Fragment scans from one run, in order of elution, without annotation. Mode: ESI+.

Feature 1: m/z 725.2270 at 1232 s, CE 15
ABUNDANT:
294.7705 723.6237 281.0532 153.0880 339.7058 100.0736 653.3254 693.1735 131.0356 670.4164 152.1091 518.5438 718.9643 495.1764
LESS ABUNDANT:
160.9001 643.2354 117.1118 222.0810 341.0167 342.0166 297.1350 509.4492 563.4980 691.5279 161.0944 217.7642 461.1698 569.3261 644.4950 470.3805 223.0640 427.3010 464.5121 579.5367 651.2473 215.8426

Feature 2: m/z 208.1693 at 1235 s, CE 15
ABUNDANT:
208.1690 192.1383 193.1448
LESS ABUNDANT:
178.1223 176.1060
LOW ABUNDANCE:
177.1138 194.1477 179.1252 148.0762 162.0940 165.1147 193.1737 136.0756 194.1769 179.1196 150.0929 134.0605 151.0972 149.0820 194.0746 160.0771 184.0859 112.1104 141.0097 163.1033 202.0582 137.0795 116.8779 168.1095 163.0930 147.8660 122.0959

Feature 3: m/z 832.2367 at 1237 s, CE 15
ABUNDANT:
355.0683 281.0501
LESS ABUNDANT:
221.0837 266.9961 356.0679 341.0163 267.0035 207.0317 832.2400 356.0745 326.9646
LOW ABUNDANCE:
147.0656 357.0669 282.0500 283.0523 415.0316 342.0162 282.0444 268.0008 222.0880 400.9829 222.0820 295.1012 430.0851 503.1081 149.0480 285.0074 301.0575 401.9802 148.0623 299.0594 359.0276 208.0299 473.3597 149.0438 429.0883

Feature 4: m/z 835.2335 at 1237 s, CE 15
ABUNDANT:
357.0652 355.0693 281.0540 282.0499 221.0828
LESS ABUNDANT:
358.0713 222.0835 283.0441 356.0746 221.0885 266.9972 356.0656 223.0784 281.0466 341.0127 207.0315 835.2270 429.0901 149.0430 402.9789 358.0602 328.9642 267.0029 342.0114 147.0671 355.0772
LOW ABUNDANCE:
327.9632 821.4736 496.4091 268.9927 270.0002 417.0392 195.8842 503.1014 285.0608 343.0211

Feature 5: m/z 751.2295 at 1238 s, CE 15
ABUNDANT:
236.1447 474.5325 267.1353 410.1293 642.7809 751.2346 199.0931
LESS ABUNDANT:
646.3875 547.3122 183.1185 297.8092 356.6772 563.5099 553.4368 594.8600 619.1871 264.7545 397.3037 528.7772 711.4288 111.0433 399.3025 498.8566 726.4319 733.5451 551.3227 686.0416 369.1002 387.6530 456.3751 466.1890 480.3798 481.4282 724.4343 735.1448 439.3529

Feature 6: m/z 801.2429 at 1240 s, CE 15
ABUNDANT:
463.8281 407.3048 721.9911 503.5138 575.4966
LESS ABUNDANT:
592.6768 300.2585 488.0047 515.2881 251.1817 773.6456 499.2012 510.4145 709.0289 792.1304 410.1043 484.5537 380.7940 507.4337 514.5756 725.6281 410.2830 702.7137 754.1931 621.5925 328.7223 525.3370 525.6722 593.6703 296.3025 338.6870 506.6166 547.8076 679.5775 516.9721 639.6873

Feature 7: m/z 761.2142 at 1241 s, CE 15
ABUNDANT:
283.0484 281.0496 282.0494
LESS ABUNDANT:
343.0164 341.0179 267.0015 431.0845 222.0842 223.0840 284.0462 221.0854 342.0197 505.0970 355.0706
LOW ABUNDANCE:
416.0371 415.0368 207.0312 343.0083 356.0653 147.0644 430.0900 761.2103 328.9575 341.0080 357.0709 344.0225 506.1056 328.9662 742.0292 300.0565 344.0071 223.0675 326.9622 327.9583 417.0355 327.9669

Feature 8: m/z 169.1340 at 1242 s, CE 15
ABUNDANT:
150.0527 169.1341
LESS ABUNDANT:
117.0718 107.6780

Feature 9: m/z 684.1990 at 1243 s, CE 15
ABUNDANT:
341.0176 429.0862
LESS ABUNDANT:
221.0850 207.0332 147.0662 355.0682 281.0510 266.9987 342.0159 430.0880 324.9868 343.0128
LOW ABUNDANCE:
356.0669 400.9865 684.1963 222.0868 357.0654 343.0203 149.0440 431.0858 282.0493 208.0304 268.9979 643.5208 359.0284 148.0644 400.9788 268.0016 401.9812 283.0474 415.0388 223.0670 342.0296 357.0794 225.0397 344.0179

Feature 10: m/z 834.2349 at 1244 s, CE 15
ABUNDANT:
281.0501 355.0674 221.0834
LESS ABUNDANT:
357.0652 356.0678 282.0480 207.0322 341.0152 266.9969 342.0177 283.0457 267.9956 356.0745 222.0854 282.0549 834.2418 834.2274 147.0647 208.0355 343.0160
LOW ABUNDANCE:
429.0882 359.0682 400.9844 268.9956 341.0088 431.0791 726.0594 415.0419 577.1274 327.6936 269.9955 416.0333 179.0636 150.0454 505.1168 181.8072

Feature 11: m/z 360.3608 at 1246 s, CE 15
ABUNDANT:
360.3613
LESS ABUNDANT:
268.3012 119.0869 268.2944
LOW ABUNDANCE:
269.3021 324.3549 321.8336 246.1004 149.0204 144.1005 254.2801 309.7049 327.9743 161.9388 172.0885 259.1842 242.2838 327.9894 240.2705 201.1126 280.2626 251.8969 268.9865 346.7611

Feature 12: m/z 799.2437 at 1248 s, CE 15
ABUNDANT:
323.1589 755.1931 728.3405 193.1919 491.4579 600.0591 409.9587 371.2704 494.7002 781.0035
LESS ABUNDANT:
348.3548 510.3362 742.5306 555.1265 623.0428 715.5567 347.6748 608.3523 670.5870 261.1114 599.0760 611.0166 551.3327 743.1686 465.0818 614.8976 615.4804 306.2680 666.7888 774.4581 529.6395 588.4599 643.4183 676.8499 304.1252 388.7514

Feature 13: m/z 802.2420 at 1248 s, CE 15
ABUNDANT:
716.0782
LESS ABUNDANT:
546.3945 501.9279 719.0740 287.3123 538.3475 478.3049 716.1633 661.8771 748.6394 176.8745 655.5040 674.5707 258.8421 465.2611 516.7714 533.2392 747.4979 556.4591 370.6532 587.8741 734.4501 482.1759 121.0649 184.0706 498.3470 630.2095 666.8359 776.6703 345.0941 607.7270 655.0678 669.2245 539.4864 606.5781 235.0988

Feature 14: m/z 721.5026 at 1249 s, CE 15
ABUNDANT:
117.1116 443.8608 670.7361 650.0239 692.2710 188.8228 451.3356
LESS ABUNDANT:
606.5196 160.9030 484.4026 633.2913 188.0114 610.7644 313.2724 629.0416 178.8742 313.0433 258.2786 288.7708 409.4111 194.8700 388.8007 564.4702 432.7061 648.0212 310.9557 133.0864 303.1008 495.2694 341.0159 320.7175 383.3248 499.1570 562.1132 654.0566 171.1394

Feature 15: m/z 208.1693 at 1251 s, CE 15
ABUNDANT:
208.1688 192.1372
LESS ABUNDANT:
193.1465 178.1222 176.1066 162.0917
LOW ABUNDANCE:
193.1409 194.1487 177.1141 163.0982 163.1030 153.1397 151.0957 148.0746 104.9057 179.1273 107.1355 134.0604 165.1108 167.0546 197.7969 179.1162 135.0680 164.1072 160.0940

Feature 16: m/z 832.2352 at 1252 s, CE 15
ABUNDANT:
355.0698 281.0491 221.0837
LESS ABUNDANT:
266.9976 356.0711 341.0177 147.0655 415.0352 282.0525 357.0677
LOW ABUNDANCE:
832.2338 207.0321 400.9828 342.0165 326.9657 283.0449 430.0892 429.0854 324.9849 358.0670 401.9859 149.0458 239.0946 142.0398 417.0353 416.0394 343.0150 504.1108 416.0319 269.0013 148.0665 268.0040 503.1067 299.0608 297.1048 222.0814

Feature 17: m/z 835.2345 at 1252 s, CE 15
ABUNDANT:
355.0702 356.0705 222.0842 221.0827
LESS ABUNDANT:
266.9981 283.0486 341.0187 147.0644 282.0500 357.0660 281.0524 358.0628 221.0882 281.0419 429.0870 327.9705 835.2288 223.0815
LOW ABUNDANCE:
343.0115 268.9901 207.0310 269.0005 284.0570 344.0136 518.2557 328.9625 549.4766 431.0874 417.0359 149.0620 284.0435 356.0465 520.3395 267.9955 328.9728 267.0121

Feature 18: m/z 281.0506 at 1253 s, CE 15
ABUNDANT:
167.0295 266.9989 192.9789 222.9342
LESS ABUNDANT:
240.9487 210.1149 135.1034 202.0538 194.9636 148.1221 178.9676 251.9676 267.9969 196.0774 199.1455 250.9699 126.0901 252.9443 265.0216 251.0068 134.0949 220.0373
LOW ABUNDANCE:
169.1873 180.9697 191.0013 192.0037 242.1614 179.9663 248.9904 194.0149 240.2708 268.9793 192.9737 256.1530 236.1452 151.1206

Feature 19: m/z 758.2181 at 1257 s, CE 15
ABUNDANT:
281.0502
LESS ABUNDANT:
282.0511 341.0168 221.0852 326.9655 207.0321 355.0664
LOW ABUNDANCE:
283.0491 147.0667 266.9986 503.1044 429.0878 342.0154 758.2259 221.0803 416.0321 147.0622 415.0385 356.0708 148.0668 415.0301 343.0163 324.9850 357.0657 504.1140 149.0451 392.7278 223.0801 343.0085 430.0931 400.9864 267.9997 208.0333 430.0826 344.0125 327.9594

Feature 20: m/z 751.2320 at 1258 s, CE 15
ABUNDANT:
495.6615 733.7137 682.2500 237.2633 535.4538 647.0328 732.1343 688.0273
LESS ABUNDANT:
255.2298 157.1184 356.6776 533.3217 204.8135 264.1184 467.4088 517.1585 497.4727 509.4570 717.1481 139.9122 481.2681 608.3439 201.1368 487.8889 296.8398 330.7649 693.3197 678.2983 703.9863 749.6231 405.9323 736.4522

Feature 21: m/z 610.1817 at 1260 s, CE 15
ABUNDANT:
355.0700 266.9980 281.0486 221.0849
LESS ABUNDANT:
356.0665 267.9989 400.9819 147.0665
LOW ABUNDANCE:
357.0668 401.9838 282.0566 285.0114 268.9955 415.0369 149.0464 250.9659 207.0326 384.9512 222.0876 358.0717 326.9668 283.0494 327.9637 285.0021 265.0219 148.0672 268.0076 223.0842 342.0385 265.0147 248.9898 610.1814 553.7410 299.0730 282.0473 358.0619

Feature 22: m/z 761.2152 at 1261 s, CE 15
ABUNDANT:
283.0486 281.0527 282.0509
LESS ABUNDANT:
281.0476 221.0842 341.0152 207.0322 266.9996 357.0643 342.0116 431.0826 223.0789 417.0267 149.0652 356.0674 328.9604 344.0118
LOW ABUNDANCE:
355.0710 415.0388 343.0180 761.2233 429.0869 342.0211 503.1060 417.0453 505.1133 148.0654 284.0560 147.0641 386.3550 477.0010 284.0481 357.0564 491.2595 341.0276 504.1092

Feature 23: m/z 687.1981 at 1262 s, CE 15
ABUNDANT:
343.0176 342.0187 341.0170 431.0851 432.0814
LESS ABUNDANT:
147.0657 207.0314 355.0685 344.0121 268.9933 429.0871 430.0878 431.0969 221.0828 282.0474 208.0316 283.0486 284.2600 344.0251
LOW ABUNDANCE:
357.0697 266.9962 221.0879 209.0375 337.7588 356.0704 687.2057 403.9758 281.0526 324.9771 148.0670 360.0307 268.9990 326.9893 358.0637 402.9727 235.1660

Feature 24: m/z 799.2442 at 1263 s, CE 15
ABUNDANT:
593.8162 542.6132 671.8658 382.2297 123.9152 625.4987 164.0504 653.8159 176.1400 416.3257 762.1477 679.1766 338.9327 402.0031 532.7218 560.6513 471.3534 592.9378 669.1384
LESS ABUNDANT:
207.2414 526.0913 225.9872 697.7756 510.4203 184.0723 560.7362 598.3881 311.7999 463.9992 476.3305 664.3809 782.4287 364.3315 406.8860 503.0605 571.8503

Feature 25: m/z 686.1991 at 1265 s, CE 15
ABUNDANT:
343.0164 342.0174 431.0860 430.0888 341.0203 341.0128 266.9981 221.0820 355.0685
LESS ABUNDANT:
207.0335 147.0644 222.0862 429.0865 686.1991 342.0080 402.9808 356.0742 208.0310 325.9850 207.0287 223.0798 326.9832 283.0530 267.9997 344.0169 240.1015 268.9988 324.9880 357.0731
LOW ABUNDANCE:
149.0654 209.0290 149.0466 283.0475 432.0829 148.0685 301.7958

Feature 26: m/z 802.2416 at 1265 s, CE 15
ABUNDANT:
358.1897 375.7133 283.2520 281.0512 184.0737 209.1372 232.1544 364.8596 459.2797 663.4474 289.7727 493.4077 526.3409
LESS ABUNDANT:
462.3714 733.9722 477.8781 417.0218 675.5536 743.2830 322.7124 777.7174 558.5769 609.6967 707.4708 160.9003 331.7663 462.6957 559.4740 249.1286 354.7729 718.6411 745.2457 778.4385 374.9648 576.5479 714.8904

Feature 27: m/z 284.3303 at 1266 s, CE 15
ABUNDANT:
284.3318
LESS ABUNDANT:
250.9673 267.0009 252.9594
LOW ABUNDANCE:
222.9381 171.0894 165.1398 203.0911 146.1000 189.1641 261.1644 123.0922 180.8963 161.1194 193.9714 213.0791 279.7482 269.3037 214.1301 230.1244 252.9445 170.1912 206.9937 164.1472 205.0154 232.9772 228.1343

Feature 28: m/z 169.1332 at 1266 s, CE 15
ABUNDANT:
159.0565 123.0616

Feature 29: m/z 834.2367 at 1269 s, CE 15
ABUNDANT:
356.0701 281.0510 355.0659 357.0683 355.0731 282.0506 221.0835
LESS ABUNDANT:
341.0167 266.9961 147.0672 222.0844 268.9964 221.0883 207.0318 415.0331 223.0800 283.0531 416.0362 267.0029
LOW ABUNDANCE:
326.9646 834.2275 283.0441 149.0447 223.0892 358.0735 342.0219 208.0326 328.9598 267.9978 563.5039 506.1064 342.0133 429.0941 400.9837 327.9662 503.1001

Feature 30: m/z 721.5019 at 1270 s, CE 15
ABUNDANT:
193.8622
LOW ABUNDANCE:
153.0531 688.0187 182.1189 721.5093 538.2663 709.8970 721.4917 306.3085 258.2519 281.0483 713.9498 674.6370 560.7732 425.3374 579.3712 386.8618 680.2531 283.1301 367.1096 291.2317 107.0519 112.8944 550.1912 633.4203 424.3418 432.1525 193.8828 467.5363 193.9188 256.2590 556.8814

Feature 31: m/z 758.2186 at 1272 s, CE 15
ABUNDANT:
281.0504
LESS ABUNDANT:
341.0187 147.0664 282.0516 326.9645 355.0688 221.0851 415.0369 207.0318
LOW ABUNDANCE:
266.9993 503.1098 429.0907 758.2186 283.0510 342.0208 430.0883 356.0695 222.0868 343.0127 416.0342 342.0130 327.9651 504.0981 149.0453 208.0311 400.9816 417.0352 328.9652 431.0913 324.9850 299.0583 505.1132 505.0944 326.9858 265.0180 344.9776

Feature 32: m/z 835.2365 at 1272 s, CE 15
ABUNDANT:
355.0692 357.0681 356.0669
LESS ABUNDANT:
281.0500 282.0507 266.9979 221.0836 147.0660 222.0815 357.0758 268.0003 356.0741 835.2272 358.0670 269.0000 283.0526 283.0444 430.0899 208.0338 343.0123
LOW ABUNDANCE:
342.0181 359.0645 222.0903 328.9659 326.9655 341.0200 265.0170 207.0315 358.0754 417.0314 551.4955 284.0538 489.0476 835.2479 505.1110 150.0458

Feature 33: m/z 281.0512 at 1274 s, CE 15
ABUNDANT:
266.9992 250.9695
LESS ABUNDANT:
178.9656 202.0477 236.2179 266.0144 222.1724 251.9780
LOW ABUNDANCE:
178.9594 194.1927 172.1109 164.1104 138.1013 145.1020 248.9921 135.9954 188.0638 223.9342 240.0872 155.0815 176.9918 193.1008 109.9502 123.0315 149.9595 167.1198 196.9752 267.1710 175.1033 123.0994 281.0537 240.2307 237.1945 191.0019 239.1187 208.0311

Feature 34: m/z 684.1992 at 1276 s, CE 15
ABUNDANT:
341.0173 429.0852 221.0849
LESS ABUNDANT:
355.0653 342.0181 266.9987 207.0323 147.0658 281.0501 355.0721 430.0862 431.0854 528.7938 324.9833 343.0123 400.9827
LOW ABUNDANCE:
356.0682 149.0449 684.2000 222.0842 208.0336 209.0299 357.0646 223.0809 343.0192 225.0429 148.0681 267.9901 325.9817 282.0514 149.0645 401.9824 402.9730 326.9801 267.9973 430.0717

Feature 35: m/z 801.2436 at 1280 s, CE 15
ABUNDANT:
617.0839 569.6399 695.9717 799.2407
LESS ABUNDANT:
794.8790 590.6351 365.6861 404.8338 398.9006 676.5162 707.0640 751.7114 294.8602 483.4567 476.3950 488.2894 423.3449 490.5023 254.2530 295.7551 427.9644 547.4532 676.5856 247.1405 622.9829 704.5264 164.1811 783.2834 191.1893 282.3531 509.8782 387.9071 451.5393 677.6414 583.0684 787.7432

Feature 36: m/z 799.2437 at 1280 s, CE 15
ABUNDANT:
165.9233 526.6418 120.9468 209.2118
LESS ABUNDANT:
790.5260 771.6265 577.0148 355.0674 753.1733 525.4717 170.1644 314.8022 518.8951 284.8311 313.3112 638.3890 118.8519 154.1180 721.5085 176.8746 392.3035 420.3398 624.3090 319.2346 391.1660 486.7616 538.8013 790.4320 520.2646 607.3978 625.7135 395.3547 497.4698 703.4855 743.5353 528.3113

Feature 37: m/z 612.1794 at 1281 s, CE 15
ABUNDANT:
266.9991 357.0659 356.0674 402.9781 268.9959 221.0837 223.0805 355.0715
LESS ABUNDANT:
283.0478 281.0533 147.0659 282.0549 268.0007 281.0460 269.9682 267.9943 326.9652 359.0675
LOW ABUNDANCE:
612.1804 149.0440 404.9793 358.0691 400.9842 491.0482 148.0699 343.0216 151.2002 251.9638 208.0341 588.3504 282.0440 209.0263 284.0476 534.3516 415.0265 357.6976

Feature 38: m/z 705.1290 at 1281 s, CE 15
ABUNDANT:
705.1357
LESS ABUNDANT:
703.1421 613.8303 660.4790 452.7307
LOW ABUNDANCE:
676.4032 525.4366 508.3892 252.2358 483.2944 635.0415 637.1198 429.0592 112.8981 680.5724 281.2560 582.7153 255.9529 282.0567 294.8825 114.8955 503.3556 565.4852 281.0483 499.3574 539.4332 552.4957 619.5460 650.6656 195.1196 599.8303

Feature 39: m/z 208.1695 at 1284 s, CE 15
ABUNDANT:
208.1694 192.1389 193.1457
LESS ABUNDANT:
178.1221 176.1060
LOW ABUNDANCE:
162.0916 177.1133 163.0978 179.1246 136.0746 127.9943 177.1182 138.0922 148.0740 193.1687 153.1404 149.0796 106.0653

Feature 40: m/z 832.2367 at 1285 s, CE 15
ABUNDANT:
355.0684 281.0507
LESS ABUNDANT:
221.0840 356.0689 341.0171 266.9989 207.0317 832.2342 282.0493 147.0659 357.0663
LOW ABUNDANCE:
222.0845 326.9684 326.9620 342.0162 400.9817 429.0865 415.0325 430.0887 416.0369 401.9843 149.0459 324.9844 327.9637 504.1083 223.0812 328.9603 268.9930 343.0134 283.0505 503.1020 295.1023 482.1612 222.0903 225.0401 394.2374

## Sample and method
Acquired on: Waters SYNAPT G2-S
